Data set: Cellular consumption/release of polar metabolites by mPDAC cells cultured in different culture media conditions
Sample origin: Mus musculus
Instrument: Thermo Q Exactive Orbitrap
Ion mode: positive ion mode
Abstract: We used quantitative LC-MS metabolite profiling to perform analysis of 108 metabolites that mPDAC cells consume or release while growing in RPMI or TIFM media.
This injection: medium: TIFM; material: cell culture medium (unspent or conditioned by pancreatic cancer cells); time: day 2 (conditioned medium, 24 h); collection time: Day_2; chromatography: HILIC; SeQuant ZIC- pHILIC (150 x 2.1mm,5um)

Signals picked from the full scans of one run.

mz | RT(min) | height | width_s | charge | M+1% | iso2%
79.289 | 1.96 | 7.5e5 | 15 | - | - | -
82.514 | 1.96 | 7.5e5 | 15 | - | - | -
424.364 | 1.96 | 6.6e5 | 10 | - | - | -
468.390 | 1.96 | 6.4e5 | 16 | - | - | -
718.565 | 1.96 | 6.2e5 | 30 | - | - | -
439.383 | 1.96 | 5.8e5 | 16 | - | - | -
79.510 | 1.96 | 4.5e5 | 27 | - | - | -
751.623 | 1.96 | 4.3e5 | 16 | - | - | -
439.421 | 1.96 | 4.2e5 | 27 | - | - | -
88.741 | 1.96 | 4.2e5 | 16 | - | - | -
333.301 | 1.96 | 4.1e5 | 26 | - | - | -
184.731 | 1.96 | 4.0e5 | 24 | - | - | -
769.703 | 1.96 | 3.6e5 | 13 | - | - | -
92.304 | 1.96 | 3.2e5 | 14 | - | - | -
541.363 | 1.96 | 3.0e5 | 19 | - | - | -
155.739 | 1.96 | 2.9e5 | 14 | - | - | -
169.843 | 1.96 | 2.5e5 | 8 | - | - | -
79.398 | 1.98 | 8.6e5 | 21 | - | - | -
395.278 | 1.98 | 8.3e5 | 23 | - | - | -
487.406 | 1.98 | 7.1e5 | 13 | - | - | -
828.669 | 1.98 | 7.0e5 | 16 | - | - | -
482.208 | 1.98 | 5.1e5 | 13 | - | - | -
767.654 | 1.98 | 5.0e5 | 9 | - | - | -
345.264 | 1.98 | 4.8e5 | 10 | - | - | -
135.080 | 1.98 | 4.7e5 | 6 | - | - | -
159.555 | 1.98 | 4.1e5 | 9 | - | - | -
289.274 | 1.98 | 4.1e5 | 23 | - | - | -
175.095 | 1.98 | 3.9e5 | 16 | - | - | -
405.224 | 1.98 | 3.8e5 | 17 | - | - | -
469.815 | 1.98 | 3.7e5 | 16 | - | - | -
159.492 | 1.98 | 3.1e5 | 7 | - | - | -
813.683 | 1.98 | 3.0e5 | 17 | - | - | -
301.950 | 1.98 | 3.0e5 | 16 | - | - | -
789.620 | 2.00 | 7.9e5 | 15 | - | - | -
865.321 | 2.00 | 5.4e5 | 14 | - | - | -
769.505 | 2.00 | 5.2e5 | 16 | - | - | -
416.269 | 2.00 | 4.6e5 | 17 | - | - | -
784.722 | 2.00 | 4.0e5 | 17 | - | - | -
250.889 | 2.00 | 3.9e5 | 22 | - | - | -
469.807 | 2.00 | 3.8e5 | 10 | - | - | -
226.181 | 2.00 | 3.6e5 | 15 | - | - | -
261.048 | 2.00 | 3.4e5 | 12 | - | - | -
387.311 | 2.00 | 3.4e5 | 16 | - | - | -
85.202 | 2.00 | 3.2e5 | 12 | - | - | -
173.116 | 2.00 | 3.1e5 | 21 | - | - | -
152.945 | 2.00 | 3.0e5 | 19 | - | - | -
264.963 | 2.00 | 2.8e5 | 26 | - | - | -
168.777 | 2.00 | 2.6e5 | 15 | - | - | -
336.327 | 2.00 | 2.2e5 | 19 | - | - | -
80.151 | 2.00 | 2.2e5 | 8 | - | - | -
690.533 | 2.02 | 9.7e5 | 20 | - | - | -
76.174 | 2.02 | 9.5e5 | 15 | - | - | -
747.593 | 2.02 | 9.3e5 | 22 | - | - | -
413.307 | 2.02 | 8.8e5 | 20 | - | - | -
320.317 | 2.02 | 7.2e5 | 21 | - | - | -
119.086 | 2.02 | 7.1e5 | 17 | - | - | -
637.997 | 2.02 | 7.0e5 | 12 | - | - | -
304.249 | 2.02 | 5.1e5 | 24 | - | - | -
271.362 | 2.02 | 4.9e5 | 20 | - | - | -
451.383 | 2.02 | 4.9e5 | 21 | - | - | -
91.745 | 2.02 | 4.8e5 | 7 | - | - | -
373.312 | 2.02 | 4.3e5 | 23 | - | - | -
119.084 | 2.02 | 3.6e5 | 20 | - | - | -
469.394 | 2.02 | 3.5e5 | 22 | - | - | -
157.170 | 2.02 | 3.2e5 | 17 | - | - | -
746.600 | 2.02 | 3.0e5 | 8 | - | - | -
504.322 | 2.02 | 2.9e5 | 8 | - | - | -
437.194 | 2.04 | 8.3e5 | 22 | - | - | -
351.331 | 2.04 | 7.3e5 | 14 | - | - | -
680.572 | 2.04 | 6.4e5 | 21 | - | - | -
728.585 | 2.04 | 6.1e5 | 20 | - | - | -
76.395 | 2.04 | 5.0e5 | 29 | - | - | -
76.508 | 2.04 | 3.7e5 | 17 | - | - | -
98.817 | 2.04 | 2.6e5 | 14 | - | - | -
798.534 | 2.05 | 9.5e5 | 20 | - | - | -
424.000 | 2.05 | 9.3e5 | 7 | - | - | -
700.590 | 2.05 | 7.9e5 | 22 | - | - | -
275.259 | 2.05 | 7.3e5 | 14 | - | - | -
356.353 | 2.05 | 6.0e5 | 28 | - | - | -
686.513 | 2.05 | 5.3e5 | 17 | - | - | -
678.574 | 2.05 | 4.7e5 | 19 | - | - | -
669.548 | 2.05 | 4.0e5 | 17 | - | - | -
382.302 | 2.05 | 3.9e5 | 13 | - | - | -
662.498 | 2.05 | 3.8e5 | 12 | - | - | -
319.285 | 2.05 | 3.5e5 | 17 | - | - | -
730.598 | 2.05 | 3.3e5 | 15 | - | - | -
586.863 | 2.05 | 2.7e5 | 10 | - | - | -
221.041 | 2.05 | 2.4e5 | 14 | - | - | -
427.304 | 2.07 | 5.3e5 | 17 | - | - | -
753.786 | 2.07 | 5.2e5 | 26 | - | - | -
332.289 | 2.07 | 5.2e5 | 41 | - | - | -
302.356 | 2.07 | 4.9e5 | 16 | - | - | -
438.437 | 2.07 | 2.8e5 | 32 | - | - | -
376.176 | 2.07 | 2.4e5 | 12 | - | - | -
176.483 | 2.07 | 2.3e5 | 10 | - | - | -
417.218 | 2.09 | 8.4e5 | 23 | - | - | -
288.254 | 2.09 | 5.3e5 | 21 | - | - | -
650.543 | 2.09 | 4.6e5 | 24 | - | - | -
536.214 | 2.09 | 2.1e5 | 26 | - | - | -
73.170 | 2.09 | 2.1e5 | 9 | - | - | -
546.428 | 2.11 | 9.5e5 | 22 | - | - | -
460.271 | 2.11 | 5.3e5 | 14 | - | - | -
672.560 | 2.11 | 4.9e5 | 16 | - | - | -
357.301 | 2.11 | 4.9e5 | 19 | - | - | -
294.228 | 2.11 | 3.8e5 | 12 | - | - | -
551.503 | 2.11 | 3.6e5 | 28 | - | - | -
713.544 | 2.11 | 3.2e5 | 13 | - | - | -
742.472 | 2.11 | 3.1e5 | 8 | - | - | -
76.508 | 2.11 | 3.0e5 | 11 | - | - | -
510.357 | 2.11 | 2.4e5 | 19 | - | - | -
271.227 | 2.11 | 2.4e5 | 9 | - | - | -
802.663 | 2.11 | 2.2e5 | 11 | - | - | -
77.302 | 2.11 | 1.8e5 | 13 | - | - | -
237.908 | 2.11 | 1.7e5 | 9 | - | - | -
497.345 | 2.13 | 9.7e5 | 22 | 1 | 29 | -
679.565 | 2.13 | 6.7e5 | 13 | - | - | -
501.372 | 2.13 | 6.0e5 | 19 | - | - | -
316.212 | 2.13 | 5.6e5 | 16 | - | - | -
818.580 | 2.13 | 5.6e5 | 25 | 1 | 45 | -
686.636 | 2.13 | 5.2e5 | 21 | - | - | -
799.536 | 2.13 | 4.3e5 | 13 | - | - | -
272.223 | 2.13 | 3.0e5 | 12 | - | - | -
159.439 | 2.13 | 2.5e5 | 9 | - | - | -
159.556 | 2.13 | 2.4e5 | 14 | - | - | -
630.512 | 2.13 | 2.1e5 | 7 | - | - | -
414.310 | 2.13 | 1.6e5 | 8 | - | - | -
790.549 | 2.15 | 8.0e5 | 21 | - | - | -
789.552 | 2.15 | 4.5e5 | 20 | - | - | -
330.337 | 2.15 | 3.3e5 | 19 | - | - | -
693.536 | 2.15 | 2.9e5 | 15 | - | - | -
419.171 | 2.15 | 2.1e5 | 7 | - | - | -
234.134 | 2.15 | 2.1e5 | 9 | - | - | -
436.198 | 2.15 | 2.0e5 | 14 | - | - | -
451.289 | 2.17 | 6.9e5 | 40 | - | - | -
274.085 | 2.17 | 5.2e5 | 15 | - | - | -
272.187 | 2.17 | 3.5e5 | 11 | - | - | -
548.445 | 2.17 | 2.9e5 | 21 | - | - | -
481.320 | 2.17 | 2.6e5 | 24 | - | - | -
908.260 | 2.17 | 2.4e5 | 9 | - | - | -
523.360 | 2.19 | 6.5e5 | 18 | - | - | -
420.203 | 2.19 | 3.0e5 | 15 | - | - | -
517.332 | 2.19 | 3.0e5 | 8 | - | - | -
570.357 | 2.19 | 2.9e5 | 15 | - | - | -
544.342 | 2.19 | 2.5e5 | 19 | - | - | -
217.108 | 2.19 | 2.2e5 | 6 | - | - | -
293.289 | 2.19 | 2.1e5 | 11 | - | - | -
416.287 | 2.19 | 1.8e5 | 8 | - | - | -
372.260 | 2.19 | 1.8e5 | 12 | - | - | -
350.318 | 2.19 | 1.2e5 | 19 | - | - | -
494.325 | 2.21 | 6.5e5 | 18 | - | - | -
518.406 | 2.21 | 2.6e5 | 14 | - | - | -
520.422 | 2.21 | 2.5e5 | 13 | - | - | -
545.425 | 2.21 | 2.4e5 | 12 | - | - | -
238.121 | 2.21 | 2.0e5 | 9 | - | - | -
255.160 | 2.21 | 1.7e5 | 9 | - | - | -
188.445 | 2.21 | 1.2e5 | 5 | - | - | -
468.310 | 2.23 | 2.5e5 | 19 | - | - | -
400.245 | 2.23 | 2.2e5 | 32 | - | - | -
746.597 | 2.23 | 1.4e5 | 14 | - | - | -
761.651 | 2.23 | 1.1e5 | 11 | - | - | -
109.809 | 2.23 | 1.1e5 | 7 | - | - | -
300.290 | 2.25 | 6.8e5 | 19 | - | - | -
456.447 | 2.25 | 3.3e5 | 28 | - | - | -
405.415 | 2.25 | 2.8e5 | 31 | - | - | -
328.234 | 2.25 | 2.3e5 | 8 | - | - | -
258.280 | 2.25 | 2.3e5 | 8 | - | - | -
482.325 | 2.25 | 2.1e5 | 18 | - | - | -
848.700 | 2.25 | 1.0e5 | 9 | - | - | -
272.259 | 2.27 | 9.5e5 | 16 | 1 | 20 | -
159.497 | 2.27 | 3.2e5 | 11 | - | - | -
230.249 | 2.27 | 2.8e5 | 14 | - | - | -
203.148 | 2.27 | 2.3e5 | 11 | - | - | -
530.264 | 2.27 | 1.7e5 | 13 | - | - | -
642.604 | 2.27 | 1.5e5 | 14 | - | - | -
313.322 | 2.27 | 1.4e5 | 17 | - | - | -
508.341 | 2.27 | 1.3e5 | 6 | - | - | -
476.308 | 2.29 | 4.6e5 | 12 | - | - | -
457.241 | 2.29 | 3.2e5 | 33 | - | - | -
166.154 | 2.29 | 1.5e5 | 7 | - | - | -
326.379 | 2.29 | 1.4e5 | 23 | - | - | -
374.298 | 2.29 | 1.2e5 | 7 | - | - | -
432.281 | 2.31 | 8.6e5 | 12 | 1 | 24 | -
360.062 | 2.31 | 4.4e5 | 11 | - | - | -
298.166 | 2.31 | 2.9e5 | 12 | - | - | -
169.134 | 2.31 | 2.0e5 | 30 | - | - | -
82.514 | 2.31 | 1.5e5 | 6 | - | - | -
284.208 | 2.33 | 3.3e5 | 12 | - | - | -
146.118 | 2.33 | 2.0e5 | 8 | - | - | -
183.107 | 2.33 | 1.9e5 | 11 | - | - | -
637.990 | 2.33 | 1.6e5 | 9 | - | - | -
583.257 | 2.33 | 1.6e5 | 8 | - | - | -
520.510 | 2.33 | 1.5e5 | 15 | - | - | -
180.102 | 2.33 | 1.3e5 | 15 | - | - | -
836.617 | 2.33 | 1.0e5 | 7 | - | - | -
371.228 | 2.33 | 9.9e4 | 9 | - | - | -
314.218 | 2.35 | 2.0e5 | 13 | - | - | -
424.011 | 2.35 | 1.9e5 | 11 | - | - | -
360.363 | 2.35 | 1.4e5 | 35 | - | - | -
772.611 | 2.35 | 1.2e5 | 12 | - | - | -
503.379 | 2.35 | 1.1e5 | 6 | - | - | -
267.181 | 2.37 | 1.8e5 | 9 | - | - | -
357.280 | 2.37 | 1.6e5 | 15 | - | - | -
740.607 | 2.37 | 1.5e5 | 13 | - | - | -
183.102 | 2.37 | 1.4e5 | 14 | - | - | -
814.726 | 2.37 | 1.3e5 | 13 | - | - | -
450.322 | 2.37 | 1.1e5 | 9 | - | - | -
980.278 | 2.37 | 9.8e4 | 11 | - | - | -
244.191 | 2.39 | 7.2e5 | 12 | - | - | -
226.181 | 2.39 | 4.9e5 | 13 | - | - | -
327.202 | 2.39 | 3.1e5 | 9 | - | - | -
240.233 | 2.39 | 3.0e5 | 17 | - | - | -
294.156 | 2.39 | 1.9e5 | 10 | - | - | -
219.143 | 2.39 | 1.8e5 | 11 | - | - | -
585.272 | 2.39 | 1.3e5 | 12 | - | - | -
467.350 | 2.39 | 1.2e5 | 9 | - | - | -
210.170 | 2.39 | 7.0e4 | 7 | - | - | -
410.327 | 2.41 | 8.1e5 | 12 | 1 | 29 | -
285.291 | 2.41 | 1.7e5 | 14 | - | - | -
262.075 | 2.41 | 1.4e5 | 8 | - | - | -
277.165 | 2.41 | 1.1e5 | 5 | - | - | -
423.426 | 2.41 | 9.6e4 | 19 | - | - | -
227.140 | 2.41 | 8.0e4 | 18 | - | - | -
270.192 | 2.43 | 5.6e5 | 8 | - | - | -
253.165 | 2.43 | 3.8e5 | 10 | - | - | -
294.192 | 2.43 | 1.9e5 | 10 | - | - | -
333.145 | 2.43 | 1.4e5 | 6 | - | - | -
271.365 | 2.43 | 8.9e4 | 7 | - | - | -
190.144 | 2.45 | 2.0e5 | 10 | - | - | -
259.155 | 2.45 | 1.7e5 | 7 | - | - | -
384.224 | 2.45 | 1.5e5 | 11 | - | - | -
229.200 | 2.45 | 1.4e5 | 18 | - | - | -
253.155 | 2.45 | 1.4e5 | 65 | - | - | -
221.171 | 2.45 | 8.8e4 | 7 | - | - | -
128.107 | 2.47 | 2.8e5 | 11 | - | - | -
654.439 | 2.47 | 2.5e5 | 8 | - | - | -
335.358 | 2.47 | 1.8e5 | 36 | - | - | -
215.128 | 2.47 | 1.8e5 | 10 | - | - | -
185.129 | 2.47 | 1.7e5 | 65 | - | - | -
230.176 | 2.47 | 1.5e5 | 6 | - | - | -
315.265 | 2.47 | 1.3e5 | 11 | - | - | -
226.165 | 2.47 | 1.1e5 | 5 | - | - | -
332.186 | 2.47 | 1.1e5 | 69 | - | - | -
496.363 | 2.47 | 1.1e5 | 11 | - | - | -
865.312 | 2.47 | 1.1e5 | 13 | - | - | -
232.155 | 2.47 | 9.0e4 | 8 | - | - | -
264.160 | 2.47 | 8.5e4 | 18 | - | - | -
523.457 | 2.47 | 8.0e4 | 5 | - | - | -
372.348 | 2.47 | 7.8e4 | 29 | - | - | -
200.146 | 2.49 | 3.7e5 | 10 | - | - | -
236.167 | 2.49 | 3.4e5 | 7 | - | - | -
156.139 | 2.49 | 3.1e5 | 13 | - | - | -
340.260 | 2.49 | 2.6e5 | 7 | - | - | -
209.139 | 2.49 | 2.3e5 | 6 | - | - | -
218.156 | 2.49 | 1.9e5 | 6 | - | - | -
121.097 | 2.49 | 1.8e5 | 6 | - | - | -
340.197 | 2.49 | 1.6e5 | 8 | - | - | -
453.345 | 2.49 | 1.6e5 | 11 | - | - | -
323.171 | 2.49 | 1.6e5 | 5 | - | - | -
306.182 | 2.49 | 1.5e5 | 14 | - | - | -
133.086 | 2.49 | 1.4e5 | 8 | - | - | -
193.156 | 2.49 | 1.3e5 | 6 | - | - | -
250.166 | 2.49 | 1.3e5 | 6 | - | - | -
198.113 | 2.49 | 1.2e5 | 12 | - | - | -
245.139 | 2.49 | 1.2e5 | 8 | - | - | -
320.208 | 2.49 | 1.1e5 | 6 | - | - | -
170.118 | 2.49 | 1.1e5 | 12 | - | - | -
212.165 | 2.49 | 1.0e5 | 6 | - | - | -
235.171 | 2.49 | 1.0e5 | 6 | - | - | -
199.149 | 2.49 | 9.5e4 | 7 | - | - | -
231.124 | 2.49 | 9.4e4 | 8 | - | - | -
210.088 | 2.49 | 8.7e4 | 8 | - | - | -
185.118 | 2.49 | 8.4e4 | 10 | - | - | -
158.118 | 2.49 | 8.4e4 | 13 | - | - | -
246.134 | 2.49 | 6.9e4 | 13 | - | - | -
89.060 | 2.49 | 6.7e4 | 7 | - | - | -
261.122 | 2.51 | 8.2e5 | 13 | 1 | 11 | -
184.061 | 2.51 | 5.7e5 | 10 | - | - | -
165.114 | 2.51 | 3.8e5 | 12 | - | - | -
302.148 | 2.51 | 2.2e5 | 11 | - | - | -
279.145 | 2.51 | 2.1e5 | 7 | - | - | -
218.139 | 2.51 | 1.7e5 | 7 | - | - | -
165.076 | 2.51 | 1.7e5 | 7 | - | - | -
296.171 | 2.51 | 1.7e5 | 6 | - | - | -
280.176 | 2.51 | 1.5e5 | 6 | - | - | -
201.113 | 2.51 | 1.4e5 | 8 | - | - | -
186.113 | 2.51 | 1.2e5 | 11 | - | - | -
374.172 | 2.51 | 1.2e5 | 8 | - | - | -
246.171 | 2.51 | 1.2e5 | 16 | - | - | -
196.097 | 2.51 | 1.1e5 | 11 | - | - | -
201.160 | 2.51 | 9.8e4 | 10 | - | - | -
356.373 | 2.51 | 9.5e4 | 53 | - | - | -
231.171 | 2.51 | 9.3e4 | 8 | - | - | -
200.129 | 2.51 | 8.8e4 | 5 | - | - | -
202.144 | 2.51 | 8.8e4 | 10 | - | - | -
662.503 | 2.51 | 8.5e4 | 11 | - | - | -
400.379 | 2.51 | 8.1e4 | 25 | - | - | -
455.444 | 2.51 | 7.6e4 | 8 | - | - | -
340.395 | 2.51 | 7.2e4 | 12 | - | - | -
187.097 | 2.51 | 6.3e4 | 10 | - | - | -
512.417 | 2.51 | 6.1e4 | 28 | - | - | -
280.166 | 2.53 | 4.3e5 | 12 | - | - | -
205.147 | 2.53 | 2.8e5 | 7 | - | - | -
683.544 | 2.53 | 2.3e5 | 18 | - | - | -
149.119 | 2.53 | 1.9e5 | 11 | - | - | -
202.087 | 2.53 | 1.7e5 | 7 | - | - | -
266.197 | 2.53 | 1.6e5 | 11 | - | - | -
100.076 | 2.53 | 1.1e5 | 12 | - | - | -
261.132 | 2.53 | 1.1e5 | 7 | - | - | -
174.909 | 2.53 | 7.5e4 | 8 | - | - | -
635.456 | 2.53 | 7.4e4 | 6 | - | - | -
216.124 | 2.53 | 6.8e4 | 23 | - | - | -
213.124 | 2.53 | 6.2e4 | 28 | - | - | -
712.579 | 2.55 | 1.6e5 | 17 | - | - | -
336.327 | 2.55 | 1.4e5 | 36 | - | - | -
739.607 | 2.55 | 1.2e5 | 21 | - | - | -
185.093 | 2.55 | 1.0e5 | 57 | - | - | -
124.087 | 2.57 | 8.8e5 | 50 | - | - | -
194.085 | 2.57 | 7.8e5 | 43 | 1 | 12 | -
320.367 | 2.57 | 2.0e5 | 30 | - | - | -
127.087 | 2.57 | 2.0e5 | 37 | - | - | -
204.124 | 2.57 | 1.7e5 | 18 | - | - | -
228.124 | 2.57 | 1.3e5 | 33 | - | - | -
298.348 | 2.57 | 1.2e5 | 36 | - | - | -
535.218 | 2.57 | 8.2e4 | 10 | - | - | -
166.050 | 2.57 | 7.2e4 | 13 | - | - | -
227.176 | 2.59 | 3.4e5 | 21 | 1 | 18 | -
188.121 | 2.59 | 3.1e5 | 12 | - | - | -
267.146 | 2.59 | 2.4e5 | 17 | - | - | -
130.087 | 2.59 | 2.0e5 | 31 | - | - | -
252.109 | 2.59 | 1.6e5 | 13 | - | - | -
158.082 | 2.59 | 1.4e5 | 25 | - | - | -
342.203 | 2.59 | 9.3e4 | 28 | - | - | -
189.124 | 2.59 | 8.9e4 | 25 | - | - | -
147.064 | 2.59 | 7.4e4 | 10 | - | - | -
184.109 | 2.59 | 7.1e4 | 22 | - | - | -
190.128 | 2.61 | 3.8e5 | 17 | - | - | -
148.097 | 2.61 | 1.3e5 | 58 | - | - | -
144.048 | 2.61 | 8.8e4 | 12 | - | - | -
168.077 | 2.61 | 7.4e4 | 23 | - | - | -
155.118 | 2.61 | 7.1e4 | 16 | - | - | -
146.111 | 2.61 | 6.6e4 | 35 | - | - | -
257.064 | 2.63 | 6.0e5 | 11 | 1 | 11 | -
234.078 | 2.63 | 3.9e5 | 31 | - | - | -
188.129 | 2.63 | 1.0e5 | 31 | - | - | -
150.113 | 2.63 | 9.1e4 | 44 | - | - | -
276.181 | 2.63 | 7.2e4 | 8 | - | - | -
247.167 | 2.63 | 6.3e4 | 18 | - | - | -
213.160 | 2.63 | 6.1e4 | 58 | - | - | -
139.051 | 2.63 | 5.8e4 | 35 | - | - | -
187.108 | 2.63 | 4.8e4 | 30 | - | - | -
114.092 | 2.65 | 5.4e5 | 13 | - | - | -
214.100 | 2.65 | 9.7e4 | 25 | - | - | -
154.045 | 2.65 | 9.6e4 | 48 | - | - | -
100.112 | 2.65 | 9.0e4 | 58 | - | - | -
164.067 | 2.65 | 8.7e4 | 42 | - | - | -
184.134 | 2.65 | 4.1e4 | 7 | - | - | -
522.874 | 2.65 | 4.1e4 | 48 | - | - | -
74.060 | 2.65 | 4.1e4 | 15 | - | - | -
152.111 | 2.67 | 5.7e5 | 18 | - | - | -
172.097 | 2.67 | 1.6e5 | 27 | - | - | -
160.076 | 2.67 | 1.4e5 | 16 | - | - | -
160.097 | 2.67 | 1.1e5 | 37 | - | - | -
89.079 | 2.67 | 6.1e4 | 45 | - | - | -
134.072 | 2.67 | 4.5e4 | 13 | - | - | -
208.064 | 2.69 | 6.7e5 | 16 | 1 | 8 | -
84.064 | 2.69 | 7.7e4 | 52 | - | - | -
173.093 | 2.69 | 4.5e4 | 10 | - | - | -
132.066 | 2.69 | 4.4e4 | 45 | - | - | -
980.278 | 2.69 | 3.8e4 | 18 | - | - | -
332.332 | 2.71 | 5.9e5 | 75 | - | - | -
159.113 | 2.71 | 1.8e5 | 19 | - | - | -
202.108 | 2.71 | 4.9e4 | 28 | - | - | -
129.066 | 2.73 | 7.2e4 | 41 | - | - | -
242.285 | 2.73 | 5.3e4 | 33 | - | - | -
270.182 | 2.73 | 4.6e4 | 15 | - | - | -
125.071 | 2.75 | 3.4e5 | 36 | - | - | -
148.061 | 2.75 | 9.4e4 | 15 | - | - | -
147.081 | 2.75 | 5.8e4 | 36 | - | - | -
310.239 | 2.75 | 5.1e4 | 56 | - | - | -
146.082 | 2.75 | 4.9e4 | 22 | - | - | -
312.363 | 2.75 | 4.9e4 | 28 | - | - | -
315.159 | 2.75 | 4.1e4 | 12 | - | - | -
106.077 | 2.75 | 3.9e4 | 12 | - | - | -
113.071 | 2.77 | 2.9e5 | 56 | - | - | -
191.111 | 2.77 | 2.1e5 | 39 | - | - | -
86.060 | 2.77 | 1.8e5 | 48 | - | - | -
333.335 | 2.77 | 1.7e5 | 78 | - | - | -
133.076 | 2.77 | 6.5e4 | 16 | - | - | -
252.145 | 2.77 | 5.5e4 | 22 | - | - | -
276.145 | 2.77 | 4.5e4 | 7 | - | - | -
536.214 | 2.77 | 3.8e4 | 13 | - | - | -
203.184 | 2.79 | 1.9e5 | 44 | - | - | -
137.091 | 2.79 | 1.2e5 | 24 | - | - | -
106.077 | 2.79 | 4.8e4 | 12 | - | - | -
401.248 | 2.79 | 4.1e4 | 12 | - | - | -
215.095 | 2.79 | 3.9e4 | 22 | - | - | -
179.127 | 2.79 | 3.8e4 | 28 | - | - | -
151.097 | 2.81 | 7.8e5 | 16 | 1 | 6 | -
214.253 | 2.81 | 9.7e4 | 25 | - | - | -
138.067 | 2.81 | 5.0e4 | 33 | - | - | -
